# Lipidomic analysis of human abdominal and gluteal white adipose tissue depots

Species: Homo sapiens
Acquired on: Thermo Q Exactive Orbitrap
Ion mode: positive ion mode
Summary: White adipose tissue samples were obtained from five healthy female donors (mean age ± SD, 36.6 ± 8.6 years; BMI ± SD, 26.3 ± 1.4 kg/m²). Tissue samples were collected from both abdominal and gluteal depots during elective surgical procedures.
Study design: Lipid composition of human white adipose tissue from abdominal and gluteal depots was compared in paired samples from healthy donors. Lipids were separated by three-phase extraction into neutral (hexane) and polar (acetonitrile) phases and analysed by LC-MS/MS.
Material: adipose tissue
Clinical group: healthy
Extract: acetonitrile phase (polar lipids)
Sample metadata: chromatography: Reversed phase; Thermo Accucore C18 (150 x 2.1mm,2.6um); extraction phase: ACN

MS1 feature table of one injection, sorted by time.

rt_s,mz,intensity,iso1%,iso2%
1842,306.2431,5.7e4,-,-
1842,336.2387,5.5e4,-,-
1844,364.3427,1.1e5,-,-
1844,614.5732,5.9e4,-,-
1847,342.8693,2.6e5,-,-
1847,616.8169,2.3e5,-,-
1847,905.7610,6.7e4,-,-
1847,659.5142,6.7e4,-,-
1847,408.9175,6.1e4,-,-
1847,601.4715,5.8e4,-,-
1850,551.5044,1.7e5,40,-
1850,556.9443,1.2e5,-,-
1850,532.9000,7.3e4,-,-
1850,255.1959,7.1e4,-,-
1850,832.2423,6.4e4,-,-
1850,303.2899,6.3e4,-,-
1850,549.4886,5.8e4,-,-
1855,573.8514,2.3e5,-,-
1855,284.9939,1.6e5,-,-
1855,876.7375,8.0e4,-,-
1855,808.7532,7.8e4,-,-
1855,325.2376,6.9e4,-,-
1855,357.2041,6.1e4,-,-
1855,586.8715,5.9e4,-,-
1858,339.2898,1.4e5,-,-
1858,640.4639,7.3e4,-,-
1858,269.1370,6.5e4,-,-
1858,638.5731,6.0e4,-,-
1858,446.3483,5.8e4,-,-
1858,523.4732,5.5e4,-,-
1860,628.4993,1.1e5,-,-
1860,353.9014,6.0e4,-,-
1863,541.4516,7.7e4,-,-
1863,371.8854,6.8e4,-,-
1866,908.7919,8.5e4,-,-
1866,276.8789,6.4e4,-,-
1866,476.9048,6.3e4,-,-
1868,309.2277,2.0e5,-,-
1868,740.7661,9.1e4,-,-
1868,464.9124,8.8e4,-,-
1868,270.3160,6.4e4,-,-
1868,820.7402,6.1e4,-,-
1871,699.5978,6.3e4,-,-
1871,675.4156,6.3e4,-,-
1871,736.8615,6.0e4,-,-
1871,311.2951,5.4e4,-,-
1874,349.0607,2.5e5,-,-
1874,752.7919,1.7e5,-,-
1874,371.1018,8.8e4,-,-
1874,453.3988,8.5e4,-,-
1874,701.7952,5.8e4,-,-
1876,548.8294,2.6e5,-,-
1876,538.8007,1.3e5,-,-
1876,381.2256,9.4e4,-,-
1876,522.3859,9.0e4,-,-
1876,546.9156,7.6e4,-,-
1876,846.4864,6.1e4,-,-
1876,537.3963,5.4e4,-,-
1876,568.8943,5.4e4,-,-
1879,614.8198,3.4e5,-,-
1879,370.1291,1.7e5,-,-
1879,552.1982,1.0e5,-,-
1879,300.2175,6.9e4,-,-
1879,904.7626,6.6e4,-,-
1879,839.8430,6.0e4,-,-
1882,659.2885,1.8e5,-,-
1882,518.8844,8.4e4,-,-
1882,260.9494,8.1e4,-,-
1882,414.8506,6.6e4,-,-
1884,277.1288,1.8e5,-,-
1884,559.5175,6.0e4,-,-
1887,416.3547,9.9e4,-,-
1887,436.8593,7.0e4,-,-
1887,966.7847,6.8e4,-,-
1887,803.5442,6.0e4,-,-
1887,317.3055,5.1e4,-,-
1890,893.8009,1.2e5,-,-
1890,867.7845,1.1e5,-,-
1890,624.9316,9.3e4,-,-
1890,905.7603,8.3e4,-,-
1890,907.7794,7.8e4,-,-
1890,837.7368,7.5e4,-,-
1890,688.5224,6.9e4,-,-
1890,437.3466,6.7e4,-,-
1890,614.5728,6.6e4,-,-
1890,638.5730,6.1e4,-,-
1892,478.8448,4.3e5,-,-
1892,546.8325,4.2e5,-,-
1892,480.8417,2.8e5,-,-
1892,291.2535,2.0e5,-,-
1892,333.3351,8.4e4,-,-
1892,426.2189,7.5e4,-,-
1892,255.1960,7.2e4,-,-
1895,305.1731,7.6e4,-,-
1895,312.2533,6.8e4,-,-
1895,711.8235,6.7e4,-,-
1898,442.3022,2.1e5,-,-
1898,315.2536,1.3e5,-,-
1898,267.2324,7.0e4,-,-
1898,537.1676,5.8e4,-,-
1900,265.2168,1.3e5,-,-
1900,692.9185,6.6e4,-,-
1903,291.1952,9.9e4,-,-
1903,1110.7903,8.6e4,-,-
1903,537.3960,6.7e4,-,-
1903,726.6247,6.4e4,-,-
1903,874.7876,6.3e4,-,-
1903,568.8941,5.9e4,-,-
1903,855.7424,5.5e4,-,-
1906,261.0773,1.8e5,-,-
1906,335.2566,7.9e4,-,-
1906,773.2757,6.5e4,-,-
1906,655.5718,6.4e4,-,-
1908,866.7809,2.2e5,-,-
1908,865.7699,1.7e5,-,-
1908,838.7502,1.6e5,-,-
1908,888.7670,1.3e5,-,-
1908,684.6135,6.7e4,-,-
1911,267.1724,1.5e5,-,-
1911,330.0090,1.4e5,-,-
1911,820.7795,1.3e5,-,-
1911,1022.7445,9.0e4,-,-
1911,742.7632,8.8e4,-,-
1911,696.5790,6.7e4,-,-
1914,275.2587,1.6e5,-,-
1914,954.7572,1.1e5,-,-
1914,335.2212,7.8e4,-,-
1914,532.9002,7.7e4,-,-
1914,481.2847,6.5e4,-,-
1914,504.3210,6.0e4,-,-
1914,654.8590,5.7e4,-,-
1916,450.8966,1.0e5,-,-
1916,319.2251,9.2e4,-,-
1916,575.8485,8.4e4,-,-
1916,326.2331,6.6e4,-,-
1919,394.3024,2.4e5,-,-
1919,341.3056,2.0e5,-,-
1919,404.3015,1.0e5,-,-
1919,672.5265,8.0e4,-,-
1919,295.2125,7.0e4,-,-
1919,803.5442,6.3e4,-,-
1919,659.5142,6.0e4,-,-
1919,385.1785,6.0e4,-,-
1919,363.1718,5.7e4,-,-
1922,644.4954,1.3e5,-,-
1922,571.4616,1.1e5,-,-
1922,420.9689,1.1e5,-,-
1922,319.2849,1.0e5,-,-
1922,293.1735,9.7e4,-,-
1922,279.1806,8.6e4,-,-
1922,371.8850,6.2e4,-,-
1924,618.3498,2.4e5,-,-
1924,309.2052,2.1e5,-,-
1924,886.7692,1.5e5,-,-
1924,488.9567,1.5e5,-,-
1924,489.8770,1.1e5,-,-
1924,907.7780,7.6e4,-,-
1924,390.3223,6.3e4,-,-
1927,425.2158,3.2e5,-,-
1927,284.9106,2.1e5,-,-
1927,891.7855,1.1e5,-,-
1927,518.8845,8.0e4,-,-
1927,269.1747,6.9e4,-,-
1927,852.7314,6.4e4,-,-
1927,699.5974,6.3e4,-,-
1927,282.2796,6.2e4,-,-
1927,552.5074,5.9e4,-,-
1927,638.5734,5.8e4,-,-
1927,832.2421,5.7e4,-,-
1930,750.7948,2.5e5,-,-
1930,557.4461,8.7e4,-,-
1930,478.1793,8.5e4,-,-
1930,586.8714,8.2e4,-,-
1930,299.1474,8.1e4,-,-
1930,367.2467,6.9e4,-,-
1932,311.2572,1.3e5,-,-
1932,363.3111,1.0e5,-,-
1932,283.1527,6.2e4,-,-
1932,585.4773,6.2e4,-,-
1935,415.2734,3.3e5,-,-
1935,682.8073,2.9e5,-,-
1935,263.1647,8.0e4,-,-
1935,325.2006,7.2e4,-,-
1935,255.1961,6.9e4,-,-
1935,679.3683,5.9e4,-,-
1935,682.8907,5.2e4,-,-
1937,469.3300,2.5e5,-,-
1937,684.8043,2.1e5,-,-
1937,391.1079,1.8e5,-,-
1937,557.8646,9.9e4,-,-
1937,956.7549,7.3e4,-,-
1937,341.0941,6.6e4,-,-
1940,354.8950,3.7e5,-,-
1940,818.7823,1.8e5,-,-
1940,385.1548,1.7e5,-,-
1940,377.3270,1.1e5,-,-
1940,281.2116,6.7e4,-,-
1943,267.1582,8.9e4,-,-
1943,565.8197,7.4e4,-,-
1943,402.3584,5.3e4,-,-
